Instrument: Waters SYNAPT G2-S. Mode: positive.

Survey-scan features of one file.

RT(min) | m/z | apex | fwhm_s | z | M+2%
0.16 | 637.413 | 2.5e3 | 8 | - | -
0.16 | 422.236 | 2.1e3 | 7 | - | -
0.21 | 385.178 | 2.4e3 | 8 | - | -
0.24 | 457.350 | 2.9e3 | 9 | - | -
0.26 | 515.412 | 9.2e4 | 7 | 1 | 12
0.26 | 537.394 | 6.9e4 | 12 | 1 | -
0.26 | 553.369 | 2.8e4 | 8 | 1 | -
0.26 | 607.565 | 2.3e4 | 9 | 1 | -
0.26 | 579.534 | 2.0e4 | 7 | 1 | -
0.26 | 532.439 | 1.3e4 | 10 | 1 | -
0.26 | 647.458 | 8.9e3 | 6 | - | -
0.36 | 311.167 | 5.9e4 | 10 | 1 | -
0.36 | 309.152 | 4.8e4 | 15 | 1 | -
0.36 | 355.193 | 1.4e4 | 14 | - | -
0.36 | 357.208 | 1.3e4 | 14 | - | -
0.36 | 694.632 | 1.2e4 | 12 | 1 | -
0.36 | 487.271 | 8.2e3 | 14 | - | -
0.36 | 164.985 | 6.3e3 | 19 | - | -
0.36 | 664.588 | 5.4e3 | 9 | - | -
0.36 | 613.410 | 5.3e3 | 17 | - | -
0.36 | 277.881 | 5.2e3 | 6 | - | -
0.36 | 454.171 | 5.0e3 | 20 | - | -
0.36 | 504.270 | 4.8e3 | 30 | - | -
0.38 | 459.240 | 4.6e5 | 10 | 1 | 20
0.38 | 431.209 | 2.9e5 | 10 | 1 | 19
0.38 | 246.863 | 1.8e5 | 8 | 1 | 14
0.38 | 393.136 | 9.8e4 | 9 | 1 | 10
0.38 | 141.959 | 8.8e4 | 13 | 1 | 7
0.38 | 380.225 | 7.4e4 | 10 | 1 | 12
0.38 | 352.194 | 7.2e4 | 11 | 1 | 12
0.38 | 337.183 | 7.0e4 | 10 | 1 | -
0.38 | 222.104 | 6.9e4 | 14 | 1 | -
0.38 | 413.235 | 6.3e4 | 10 | 1 | -
0.38 | 559.165 | 6.2e4 | 8 | 1 | 27
0.38 | 339.198 | 5.5e4 | 10 | 1 | -
0.38 | 385.204 | 4.5e4 | 10 | 1 | 18
0.38 | 531.133 | 4.4e4 | 7 | 1 | 25
0.38 | 116.973 | 4.2e4 | 13 | - | -
0.38 | 550.628 | 4.0e4 | 13 | 1 | -
0.38 | 519.240 | 3.8e4 | 8 | 1 | 20
0.38 | 669.473 | 3.7e4 | 10 | 1 | 25
0.38 | 343.038 | 3.6e4 | 8 | 1 | -
0.38 | 264.873 | 3.4e4 | 8 | - | -
0.38 | 72.938 | 3.4e4 | 14 | - | -
0.38 | 458.234 | 3.3e4 | 22 | - | -
0.38 | 666.602 | 3.2e4 | 11 | 1 | -
0.38 | 539.137 | 3.1e4 | 9 | 1 | 26
0.38 | 743.510 | 3.0e4 | 10 | 1 | 28
0.38 | 463.237 | 2.9e4 | 10 | 1 | 22
0.38 | 457.246 | 2.6e4 | 13 | - | -
0.38 | 771.542 | 2.5e4 | 7 | 1 | -
0.38 | 421.055 | 2.3e4 | 13 | 1 | 67
0.38 | 287.103 | 2.3e4 | 13 | - | -
0.38 | 98.962 | 2.3e4 | 10 | - | -
0.38 | 522.597 | 2.2e4 | 11 | 1 | -
0.38 | 263.902 | 2.1e4 | 10 | - | -
0.38 | 267.269 | 2.1e4 | 31 | - | -
0.38 | 640.586 | 2.1e4 | 11 | 1 | -
0.38 | 244.867 | 2.1e4 | 8 | - | -
0.38 | 641.442 | 2.0e4 | 11 | 1 | 29
0.38 | 697.505 | 1.9e4 | 9 | 1 | 32
0.38 | 435.205 | 1.9e4 | 13 | 1 | -
0.38 | 429.214 | 1.9e4 | 13 | - | -
0.38 | 421.251 | 1.8e4 | 13 | 1 | 38
0.38 | 218.868 | 1.7e4 | 9 | - | -
0.38 | 118.968 | 1.7e4 | 13 | - | -
0.38 | 91.055 | 1.7e4 | 13 | - | -
0.38 | 378.209 | 1.7e4 | 11 | - | -
0.38 | 615.337 | 1.7e4 | 9 | 1 | 41
0.38 | 398.235 | 1.5e4 | 10 | - | -
0.38 | 408.788 | 1.5e4 | 9 | - | -
0.38 | 692.617 | 1.4e4 | 11 | - | -
0.38 | 232.884 | 1.4e4 | 9 | - | -
0.38 | 498.124 | 1.3e4 | 8 | - | -
0.38 | 239.237 | 1.3e4 | 18 | - | -
0.38 | 299.000 | 1.3e4 | 9 | - | -
0.38 | 86.953 | 1.3e4 | 14 | - | -
0.38 | 318.793 | 1.3e4 | 8 | - | -
0.38 | 543.193 | 1.3e4 | 10 | - | -
0.38 | 683.402 | 1.3e4 | 15 | 1 | -
0.38 | 191.086 | 1.3e4 | 14 | - | -
0.38 | 290.889 | 1.3e4 | 11 | - | -
0.38 | 558.160 | 1.2e4 | 9 | - | -
0.38 | 179.086 | 1.2e4 | 15 | - | -
0.38 | 526.154 | 1.2e4 | 7 | - | -
0.38 | 287.889 | 1.2e4 | 9 | - | -
0.38 | 737.229 | 1.1e4 | 11 | 1 | -
0.38 | 244.264 | 1.1e4 | 10 | - | -
0.38 | 165.055 | 1.1e4 | 10 | - | -
0.38 | 100.958 | 1.1e4 | 10 | - | -
0.38 | 363.790 | 9.8e3 | 8 | - | -
0.38 | 557.169 | 9.5e3 | 7 | - | -
0.38 | 457.097 | 9.5e3 | 8 | - | -
0.38 | 201.865 | 9.4e3 | 11 | - | -
0.38 | 585.143 | 9.3e3 | 8 | - | -
0.38 | 515.136 | 9.1e3 | 10 | - | -
0.38 | 695.490 | 9.1e3 | 9 | - | -
0.38 | 202.873 | 9.1e3 | 8 | - | -
0.38 | 638.309 | 9.1e3 | 28 | - | -
0.38 | 282.884 | 9.1e3 | 7 | - | -
